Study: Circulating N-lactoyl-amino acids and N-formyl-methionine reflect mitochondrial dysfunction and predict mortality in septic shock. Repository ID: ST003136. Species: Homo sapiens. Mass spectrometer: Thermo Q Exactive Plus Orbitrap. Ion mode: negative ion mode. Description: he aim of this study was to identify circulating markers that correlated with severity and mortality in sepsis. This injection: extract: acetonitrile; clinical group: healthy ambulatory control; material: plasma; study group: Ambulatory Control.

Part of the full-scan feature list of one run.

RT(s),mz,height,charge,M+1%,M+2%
306,133.051,5.4e5,-,-,-
306,364.162,5.0e5,1,24,-
306,179.048,4.9e5,-,-,-
306,305.119,3.7e5,-,-,-
306,275.108,3.3e5,-,-,-
306,144.030,3.1e5,-,-,-
306,401.698,2.8e5,-,-,-
306,117.019,2.7e5,-,-,-
306,259.013,2.4e5,-,-,-
306,227.079,2.1e5,-,-,-
306,313.114,2.0e5,-,-,-
306,293.176,1.5e5,-,-,-
306,340.071,1.5e5,-,-,-
306,84.009,1.4e5,-,-,-
306,264.073,1.3e5,-,-,-
306,190.072,1.2e5,-,-,-
306,246.981,1.0e5,-,-,-
307,115.040,5.6e5,-,-,-
307,214.928,5.0e5,-,-,-
307,299.099,4.1e5,-,-,-
307,220.944,3.5e5,-,-,-
307,215.140,3.3e5,-,-,-
307,259.077,2.8e5,-,-,-
307,179.137,2.4e5,-,-,-
307,312.094,2.3e5,-,-,-
307,221.164,2.3e5,-,-,-
307,173.093,2.2e5,-,-,-
307,324.131,2.1e5,-,-,-
307,318.114,1.9e5,-,-,-
307,113.029,1.9e5,-,-,-
307,118.046,1.7e5,-,-,-
307,164.028,1.7e5,-,-,-
307,92.065,1.5e5,-,-,-
307,216.924,1.3e5,-,-,-
307,404.708,1.3e5,-,-,-
307,222.940,1.3e5,-,-,-
307,235.020,1.2e5,-,-,-
307,334.127,1.1e5,-,-,-
307,314.092,9.9e4,-,-,-
307,151.059,8.8e4,-,-,-
307,119.078,8.6e4,-,-,-
307,221.016,8.3e4,-,-,-
307,129.092,7.3e4,-,-,-
308,219.034,4.5e5,-,-,-
308,182.997,3.3e5,-,-,-
308,145.062,3.0e5,-,-,-
308,215.047,2.9e5,-,-,-
308,321.080,1.9e5,-,-,-
308,335.129,1.7e5,-,-,-
308,401.076,1.5e5,-,-,-
308,249.062,1.3e5,-,-,-
308,485.167,1.3e5,-,-,-
308,346.091,1.1e5,-,-,-
308,159.030,1.1e5,-,-,-
308,232.077,1.1e5,-,-,-
308,243.055,1.0e5,-,-,-
308,175.025,8.6e4,-,-,-
308,160.978,8.3e4,-,-,-
308,123.003,8.3e4,-,-,-
308,127.051,7.3e4,-,-,-
309,559.209,5.0e5,-,-,-
309,215.042,4.7e5,-,-,-
309,261.059,3.5e5,-,-,-
309,278.118,3.3e5,-,-,-
309,117.032,3.1e5,-,-,-
309,311.110,2.9e5,-,-,-
309,171.066,2.9e5,-,-,-
309,107.035,2.8e5,-,-,-
309,370.157,2.6e5,-,-,-
309,317.130,2.4e5,-,-,-
309,183.061,2.3e5,-,-,-
309,267.079,2.2e5,-,-,-
309,311.666,2.1e5,-,-,-
309,128.005,2.1e5,-,-,-
309,329.109,2.0e5,-,-,-
309,182.057,1.5e5,-,-,-
309,558.211,1.2e5,-,-,-
309,76.028,1.2e5,-,-,-
309,554.192,1.1e5,-,-,-
309,200.986,1.0e5,-,-,-
310,244.094,7.0e5,-,-,-
310,183.070,7.0e5,-,-,-
310,99.009,6.7e5,-,-,-
310,104.035,6.6e5,-,-,-
310,102.056,6.5e5,-,-,-
310,97.030,6.3e5,-,-,-
310,76.040,5.9e5,-,-,-
310,225.062,5.9e5,-,-,-
310,153.017,5.4e5,-,-,-
310,231.082,5.1e5,-,-,-
310,156.027,4.9e5,-,-,-
310,269.088,4.5e5,1,27,-
310,159.077,4.2e5,-,-,-
310,112.017,3.8e5,-,-,-
310,99.045,3.6e5,-,-,-
310,120.057,3.3e5,-,-,-
310,81.035,2.8e5,-,-,-
310,110.045,2.8e5,-,-,-
310,439.161,2.7e5,-,-,-
310,135.048,2.7e5,-,-,-
